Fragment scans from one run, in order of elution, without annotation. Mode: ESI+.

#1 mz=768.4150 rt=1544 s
86.9230 <286>; 88.0950 <200>; 126.1630 <79>; 183.0520 <42>; 183.8770 <999>; 482.4290 <79>

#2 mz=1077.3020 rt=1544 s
91.0560 <143>; 104.1131 <159>; 148.8230 <177>; 166.9770 <182>; 186.1170 <127>; 224.9001 <170>; 228.0630 <133>; 238.8120 <174>; 271.8500 <270>; 284.8590 <463>; 286.0320 <118>; 287.1780 <150>; 288.0370 <299>; 299.0800 <268>; 300.9110 <224>; 340.9780 <164>; 341.9370 <186>; 342.9150 <156>; 354.9211 <518>; 355.3331 <320>; 356.0870 <282>; 357.0700 <999>; 358.1221 <233>; 359.0460 <292>; 359.7050 <139>; 360.0700 <138>; 360.3750 <211>; 362.0980 <368>; 374.2090 <221>; 478.4410 <174>; 484.2710 <250>; 564.9020 <177>; 619.9200 <123>; 691.0220 <204>; 712.2570 <127>; 834.2100 <122>

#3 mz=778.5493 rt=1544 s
69.0271 <54>; 70.9990 <22>; 83.0950 <57>; 94.9920 <31>; 97.0611 <41>; 98.0730 <21>; 111.1031 <35>; 123.0630 <23>; 124.9330 <29>; 146.9790 <63>; 184.0101 <999>; 184.9080 <31>; 185.2180 <20>; 186.0860 <21>; 207.9750 <23>; 573.5090 <40>; 593.6190 <21>; 595.4530 <111>; 637.5820 <224>; 719.6110 <61>

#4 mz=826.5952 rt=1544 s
81.0111 <36>; 86.0690 <118>; 97.0991 <23>; 104.1391 <28>; 146.9050 <52>; 184.0960 <999>; 185.0231 <124>; 186.0431 <24>; 462.5041 <26>; 464.3130 <21>; 502.3560 <24>; 527.9180 <25>; 586.2831 <22>; 643.1480 <21>; 643.4980 <40>; 643.9730 <58>; 767.5560 <115>; 768.8090 <26>

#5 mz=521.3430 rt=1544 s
104.1080 <500>; 105.0461 <116>; 148.8310 <24>; 160.0830 <29>; 183.8290 <66>; 184.1430 <999>; 185.0681 <278>; 223.0201 <21>; 225.2141 <20>; 264.2041 <110>; 265.3000 <101>; 283.2341 <40>; 285.2061 <20>; 298.9140 <76>; 301.0170 <74>; 338.1011 <24>; 409.4621 <30>; 417.3271 <33>; 439.3370 <21>; 444.2991 <23>; 465.3510 <190>; 503.3930 <203>

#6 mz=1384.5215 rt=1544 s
184.1890 <274>; 462.6950 <526>; 464.3550 <396>; 478.6510 <253>; 489.6910 <210>; 502.7620 <325>; 532.9601 <514>; 537.8910 <246>; 546.5190 <399>; 546.9510 <373>; 549.8970 <195>; 574.7140 <225>; 577.4990 <273>; 588.9030 <504>; 591.0760 <283>; 603.7480 <280>; 616.7550 <999>; 627.6040 <203>; 630.9380 <567>; 631.9900 <335>; 645.2560 <200>; 647.0370 <345>; 648.0370 <463>; 648.6710 <243>; 649.0601 <647>; 649.3640 <190>; 656.0020 <196>; 661.8770 <287>; 663.0630 <270>; 675.9321 <732>; 676.2961 <401>; 767.9430 <233>; 775.0731 <310>; 976.3530 <316>; 1232.7400 <237>; 1274.6810 <417>

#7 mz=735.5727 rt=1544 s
71.0030 <20>; 95.0270 <23>; 146.8710 <337>; 183.9801 <999>; 185.0771 <204>; 186.0480 <66>; 589.5400 <229>; 611.5630 <535>; 612.1551 <26>

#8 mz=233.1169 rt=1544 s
42.9380 <101>; 44.9511 <70>; 54.9580 <240>; 56.9451 <999>; 59.0110 <467>; 68.9790 <255>; 81.0701 <138>; 93.0310 <251>; 95.1100 <184>; 97.0710 <65>; 100.0141 <81>; 104.9590 <74>; 107.1340 <101>; 109.0270 <155>; 119.0710 <148>; 121.0770 <378>; 128.0580 <69>; 131.0490 <134>; 135.0681 <350>; 144.9240 <220>; 147.1050 <65>; 149.0470 <105>; 156.9560 <68>; 159.0050 <263>; 162.9940 <152>; 171.0281 <105>; 174.9600 <119>; 176.9770 <326>; 178.1821 <150>; 187.1331 <116>; 191.0451 <246>; 197.1201 <101>; 215.1890 <205>; 217.1131 <184>; 218.0150 <108>; 219.0551 <102>

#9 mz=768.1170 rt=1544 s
86.0560 <45>; 184.0480 <999>; 185.0170 <124>; 626.5800 <172>

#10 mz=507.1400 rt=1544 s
86.0810 <45>; 104.1011 <999>; 123.0780 <28>; 124.9331 <26>; 184.0670 <125>

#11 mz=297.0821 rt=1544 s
54.9671 <507>; 57.0070 <449>; 59.0311 <152>; 68.9031 <108>; 70.9530 <190>; 73.0670 <259>; 74.0150 <227>; 74.9320 <214>; 81.0590 <302>; 82.9680 <162>; 83.9420 <105>; 85.0800 <230>; 86.0881 <120>; 90.9701 <286>; 92.0030 <393>; 98.0590 <121>; 98.9640 <265>; 103.1150 <126>; 111.1200 <225>; 121.1290 <172>; 124.9830 <145>; 132.9930 <122>; 182.0321 <207>; 224.9551 <191>; 225.9971 <927>; 226.9820 <651>; 227.8570 <784>; 228.2090 <664>; 228.9001 <231>; 230.1340 <250>; 234.9340 <147>; 262.2690 <119>; 280.2521 <367>; 281.0990 <277>; 282.0031 <966>; 283.9360 <999>

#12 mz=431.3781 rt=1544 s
57.0210 <217>; 68.9590 <128>; 71.0380 <241>; 73.0401 <76>; 81.0971 <111>; 83.0480 <101>; 85.0180 <141>; 91.0041 <185>; 94.9991 <98>; 96.9460 <119>; 111.1390 <162>; 132.8971 <100>; 134.0540 <77>; 149.0940 <62>; 151.0810 <259>; 164.1001 <96>; 165.0181 <428>; 166.0270 <183>; 167.1250 <999>; 183.1541 <61>; 189.0090 <60>; 207.1250 <214>; 217.0710 <89>; 277.2360 <132>; 291.2270 <70>; 307.2531 <56>; 335.1920 <54>; 341.2570 <74>; 344.8491 <67>; 358.9531 <123>; 360.0450 <124>; 361.0020 <704>; 374.9960 <63>; 375.3330 <177>; 413.3091 <216>; 414.8560 <60>

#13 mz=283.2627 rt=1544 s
56.8930 <27>; 69.0620 <22>; 81.0791 <24>; 88.0441 <566>; 89.0390 <249>; 97.1240 <23>; 142.0990 <949>; 143.1021 <999>; 242.0460 <23>

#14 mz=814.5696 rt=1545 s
81.0050 <26>; 95.0810 <31>; 97.0980 <31>; 124.9810 <31>; 146.9711 <230>; 184.0381 <999>; 185.0500 <429>; 186.0830 <400>; 186.9291 <28>; 609.5840 <33>; 631.5991 <401>; 755.1411 <43>; 755.5081 <463>; 755.9760 <24>

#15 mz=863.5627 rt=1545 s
81.0511 <57>; 86.1221 <104>; 86.9600 <29>; 97.0391 <45>; 109.1281 <78>; 125.0700 <53>; 137.0611 <28>; 184.1301 <999>; 185.1310 <240>; 186.0611 <149>; 221.1070 <20>; 264.2941 <79>; 265.3221 <42>; 267.2710 <22>; 338.3531 <31>; 375.0560 <20>; 479.4971 <30>; 491.3840 <67>; 503.3990 <27>; 504.3250 <30>; 521.4590 <38>; 560.3781 <29>; 603.4741 <367>; 612.3901 <59>; 680.6900 <28>; 693.5360 <26>; 736.4800 <23>; 795.7920 <42>; 804.4560 <21>; 845.8011 <31>; 863.5580 <64>

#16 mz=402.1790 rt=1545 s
54.9661 <86>; 73.0310 <167>; 81.0181 <34>; 91.0251 <122>; 99.0240 <917>; 100.0350 <342>; 129.0641 <148>; 138.9250 <46>; 148.9360 <196>; 149.9930 <182>; 156.8060 <42>; 157.1110 <38>; 166.1091 <37>; 166.9230 <168>; 167.9950 <110>; 171.0980 <245>; 185.0280 <153>; 217.0021 <44>; 221.1880 <234>; 222.0110 <584>; 224.9720 <999>; 226.0390 <936>; 227.0361 <108>; 228.0460 <155>; 239.0570 <471>; 240.0100 <756>; 282.0740 <102>; 291.0330 <61>; 295.0870 <222>; 296.0941 <933>; 299.0380 <78>; 300.0630 <259>; 312.7591 <53>; 313.1610 <103>; 314.2060 <299>; 347.0870 <97>

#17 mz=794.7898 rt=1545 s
105.0441 <24>; 182.8550 <34>; 183.8090 <999>; 508.4880 <86>; 589.6110 <28>; 611.5840 <91>; 735.5441 <28>

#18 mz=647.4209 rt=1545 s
133.0860 <43>; 184.1030 <70>; 479.2410 <142>; 535.3491 <700>; 591.3840 <999>

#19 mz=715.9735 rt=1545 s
86.0811 <23>; 184.0400 <999>; 357.7950 <27>; 386.1770 <20>; 399.7050 <46>; 426.8210 <23>; 427.3190 <27>; 427.8661 <99>; 436.9880 <23>; 441.7050 <32>; 442.1810 <25>; 442.8130 <45>; 443.6990 <22>; 468.8460 <43>; 469.8380 <159>; 474.1880 <24>; 493.9391 <35>; 495.7330 <35>; 511.8021 <160>; 512.2160 <48>; 515.7831 <46>; 516.7370 <48>; 520.8721 <21>; 522.7601 <41>; 524.0990 <27>; 524.7671 <26>; 576.6200 <111>; 579.8190 <85>; 592.7530 <26>; 606.9681 <109>; 656.8840 <32>

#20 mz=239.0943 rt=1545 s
55.0290 <133>; 57.0141 <523>; 58.0681 <137>; 72.0590 <212>; 72.9800 <303>; 81.0860 <108>; 82.9900 <129>; 89.0660 <314>; 92.1240 <536>; 95.0420 <161>; 97.0471 <135>; 98.0450 <99>; 105.0160 <178>; 109.0410 <119>; 112.9511 <191>; 120.0590 <165>; 120.9790 <211>; 122.0250 <198>; 123.0680 <265>; 123.9530 <148>; 125.0530 <112>; 125.8570 <140>; 128.0431 <103>; 136.8780 <104>; 138.1311 <182>; 142.0250 <185>; 154.9990 <104>; 158.1301 <609>; 166.2141 <153>; 170.0030 <119>; 179.1501 <99>; 183.9640 <199>; 194.1580 <165>; 195.2410 <190>; 204.1400 <143>; 222.0710 <999>

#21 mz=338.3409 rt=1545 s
54.9360 <533>; 56.9810 <817>; 58.9081 <180>; 66.9220 <385>; 69.0601 <999>; 71.0760 <330>; 81.0360 <701>; 83.0331 <570>; 84.9530 <370>; 86.9910 <347>; 90.9210 <156>; 95.0460 <953>; 97.0670 <705>; 107.0831 <362>; 109.0081 <467>; 111.0550 <203>; 119.1321 <245>; 121.1551 <206>; 123.0350 <513>; 132.9070 <273>; 135.0611 <180>; 137.1090 <309>; 139.1431 <146>; 146.9281 <220>; 149.1800 <151>; 151.1550 <175>; 161.0631 <270>; 175.1220 <281>; 177.0800 <217>; 189.1871 <381>; 192.9690 <178>; 221.0660 <347>; 249.1451 <368>; 277.0690 <224>; 281.0920 <205>; 319.1330 <149>

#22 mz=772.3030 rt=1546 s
88.0520 <197>; 126.1270 <107>; 183.8770 <999>; 492.3730 <37>; 502.3430 <36>; 510.4280 <81>; 589.6010 <35>

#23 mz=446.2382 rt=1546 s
57.0071 <38>; 70.9910 <30>; 72.9930 <212>; 73.9430 <76>; 80.9761 <42>; 91.0360 <254>; 92.0350 <63>; 95.0151 <31>; 97.0680 <34>; 99.0591 <955>; 118.9190 <42>; 139.1400 <47>; 140.0760 <27>; 149.1220 <203>; 149.8380 <29>; 150.1680 <43>; 166.9250 <75>; 168.1620 <80>; 185.1340 <40>; 186.1481 <67>; 203.1610 <145>; 204.1170 <197>; 205.0740 <152>; 222.9900 <68>; 225.0490 <39>; 226.0711 <31>; 227.0321 <31>; 241.0870 <38>; 269.0731 <76>; 326.0280 <50>; 340.8351 <32>; 342.0450 <118>; 343.9570 <93>; 358.9180 <259>; 359.9431 <999>; 430.0840 <85>

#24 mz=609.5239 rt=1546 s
67.0680 <43>; 69.0041 <51>; 71.0681 <999>; 79.0311 <31>; 81.1040 <64>; 83.0350 <37>; 85.0660 <672>; 91.0881 <53>; 92.9780 <39>; 95.0281 <70>; 97.1110 <36>; 99.0830 <46>; 105.0920 <21>; 109.0690 <35>; 121.1580 <26>; 123.0370 <25>; 133.1260 <27>; 135.0300 <27>; 145.1180 <24>; 146.9970 <29>; 151.1651 <26>; 154.9980 <39>; 161.1670 <24>; 169.1790 <30>; 177.1371 <20>; 369.1740 <21>; 497.2851 <28>; 553.2610 <31>

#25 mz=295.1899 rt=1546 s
57.0061 <80>; 72.9520 <201>; 91.0871 <251>; 221.1080 <28>; 225.0730 <999>; 227.0090 <155>; 277.1860 <26>

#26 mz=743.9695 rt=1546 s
86.0770 <52>; 125.0540 <23>; 184.1221 <999>; 185.0661 <279>; 186.0820 <107>

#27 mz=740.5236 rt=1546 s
146.9860 <21>; 183.9711 <999>; 185.0430 <270>; 186.0870 <106>; 313.3860 <112>; 535.6710 <31>; 599.5260 <219>; 681.5060 <47>

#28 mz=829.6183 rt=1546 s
104.0921 <22>; 118.0640 <21>; 124.9060 <26>; 146.9400 <76>; 184.0730 <803>; 185.0350 <72>; 569.6171 <22>; 624.5130 <26>; 645.4410 <37>; 646.1490 <23>; 646.6011 <999>; 770.5380 <322>; 771.0161 <46>; 771.5630 <29>

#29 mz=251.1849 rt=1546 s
57.0401 <520>; 58.9650 <757>; 59.9670 <239>; 72.9800 <62>; 83.0291 <51>; 95.9901 <62>; 99.0051 <180>; 100.9880 <499>; 107.0871 <73>; 109.0161 <78>; 111.0301 <80>; 117.0440 <55>; 118.0210 <71>; 131.0261 <49>; 140.1220 <53>; 141.1770 <78>; 144.8851 <47>; 149.0970 <279>; 149.9951 <379>; 152.0750 <89>; 153.8710 <108>; 163.1521 <49>; 164.0130 <75>; 165.9531 <74>; 167.9200 <54>; 173.0070 <57>; 191.2120 <149>; 192.2300 <55>; 192.9790 <82>; 196.1350 <502>; 206.0711 <54>; 210.1020 <80>; 223.9840 <73>; 232.1860 <67>; 234.1380 <386>; 235.1711 <999>

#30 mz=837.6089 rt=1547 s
125.0110 <27>; 184.1380 <999>; 185.0370 <287>; 186.0500 <160>

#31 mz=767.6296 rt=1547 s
183.9330 <999>; 482.4261 <26>; 502.3890 <48>; 506.4311 <29>; 627.5931 <36>

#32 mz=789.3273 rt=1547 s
81.0801 <58>; 83.0630 <47>; 86.0510 <132>; 95.0091 <61>; 97.0720 <87>; 124.9900 <34>; 146.9500 <196>; 162.9151 <30>; 163.9350 <96>; 184.0300 <999>; 185.1171 <86>; 186.1180 <208>; 187.0461 <81>; 268.3050 <151>; 278.9630 <28>; 280.3170 <40>; 312.3370 <303>; 489.8281 <67>; 490.1980 <68>; 584.5010 <117>; 606.5970 <468>; 607.1271 <25>; 611.5410 <46>; 626.4710 <58>; 647.4310 <51>; 648.3660 <196>; 648.6821 <129>; 704.1160 <26>; 729.3240 <25>; 730.5220 <490>; 731.2751 <31>; 746.5090 <35>; 753.5130 <26>; 771.6671 <40>; 772.2100 <84>; 772.5920 <56>

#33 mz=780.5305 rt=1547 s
124.9670 <23>; 147.0040 <253>; 184.0000 <999>; 575.5811 <203>; 597.5680 <575>; 721.6050 <301>

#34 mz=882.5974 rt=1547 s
86.0920 <172>; 91.0921 <21>; 104.0530 <46>; 123.1311 <28>; 131.0271 <22>; 147.0201 <199>; 166.1330 <23>; 184.0440 <231>; 216.0460 <58>; 224.2711 <34>; 297.9980 <36>; 302.2431 <26>; 307.3081 <22>; 307.9500 <35>; 442.9810 <44>; 462.5201 <38>; 478.3440 <27>; 495.2600 <22>; 510.2240 <20>; 513.2810 <24>; 528.3400 <24>; 530.6020 <21>; 544.4080 <21>; 569.9530 <21>; 578.5230 <28>; 605.5430 <42>; 677.5650 <104>; 681.8181 <33>; 699.2700 <79>; 699.6380 <999>; 823.6230 <207>

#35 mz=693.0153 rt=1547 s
154.0790 <58>; 183.9390 <63>; 204.1440 <54>; 322.9621 <65>; 356.8700 <140>; 371.7811 <113>; 384.6891 <398>; 400.8370 <74>; 406.4180 <101>; 426.7510 <464>; 427.2280 <57>; 441.0361 <84>; 441.8931 <300>; 468.4390 <65>; 468.9840 <332>; 469.3550 <108>; 470.0570 <95>; 482.8260 <107>; 483.8661 <272>; 495.0150 <57>; 497.9901 <94>; 506.8310 <60>; 511.0100 <599>; 515.6640 <66>; 525.9590 <798>; 526.4821 <78>; 540.0381 <148>; 553.0270 <999>; 554.0130 <84>; 557.9650 <58>; 571.3780 <66>; 578.9130 <51>; 584.7501 <217>; 585.2111 <267>; 599.1080 <68>; 635.0100 <73>

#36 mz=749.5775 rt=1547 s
69.0571 <25>; 78.9591 <21>; 81.0880 <55>; 86.0401 <63>; 91.0061 <41>; 93.0400 <37>; 94.9310 <37>; 108.9901 <21>; 121.1020 <37>; 125.0230 <22>; 131.1170 <26>; 133.1070 <21>; 145.0850 <25>; 146.9400 <33>; 149.0800 <26>; 184.0350 <999>; 185.0201 <282>; 185.8730 <83>; 186.2090 <93>; 267.0380 <26>; 364.2480 <117>; 365.3980 <36>; 385.3530 <283>; 386.2880 <411>; 387.0951 <30>; 625.4271 <38>; 731.5570 <21>; 732.2061 <65>

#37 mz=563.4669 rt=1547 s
181.0510 <41>; 191.1790 <27>; 209.1631 <510>; 219.1041 <27>; 237.1320 <999>; 265.3220 <26>; 292.9351 <22>; 293.3030 <44>; 507.5141 <75>; 527.4420 <34>

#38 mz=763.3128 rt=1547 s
69.0210 <21>; 70.9570 <20>; 81.0860 <27>; 87.0920 <22>; 95.0741 <31>; 97.0940 <35>; 146.9001 <371>; 147.9760 <31>; 184.1040 <42>; 279.3170 <99>; 560.5811 <116>; 581.5690 <35>; 582.5900 <186>; 624.5980 <34>; 705.5480 <82>; 706.5430 <999>

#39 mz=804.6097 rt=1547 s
86.1111 <67>; 124.9760 <23>; 147.0230 <42>; 184.0551 <999>; 185.0400 <129>; 621.4530 <34>; 622.5590 <218>; 746.5390 <69>

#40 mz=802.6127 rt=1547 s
86.1170 <92>; 104.0100 <23>; 124.9820 <37>; 146.9920 <37>; 184.1380 <999>; 185.0330 <172>; 186.0470 <65>; 387.2521 <28>; 619.5731 <111>; 649.5280 <23>; 743.5031 <33>; 802.6080 <43>

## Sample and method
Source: Homo sapiens
Instrument: Orbitrap Eclipse
Study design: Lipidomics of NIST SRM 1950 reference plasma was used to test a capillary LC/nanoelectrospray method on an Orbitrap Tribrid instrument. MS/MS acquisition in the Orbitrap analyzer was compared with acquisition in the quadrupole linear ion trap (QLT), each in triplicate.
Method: MS/MS in quadrupole linear ion trap
Material: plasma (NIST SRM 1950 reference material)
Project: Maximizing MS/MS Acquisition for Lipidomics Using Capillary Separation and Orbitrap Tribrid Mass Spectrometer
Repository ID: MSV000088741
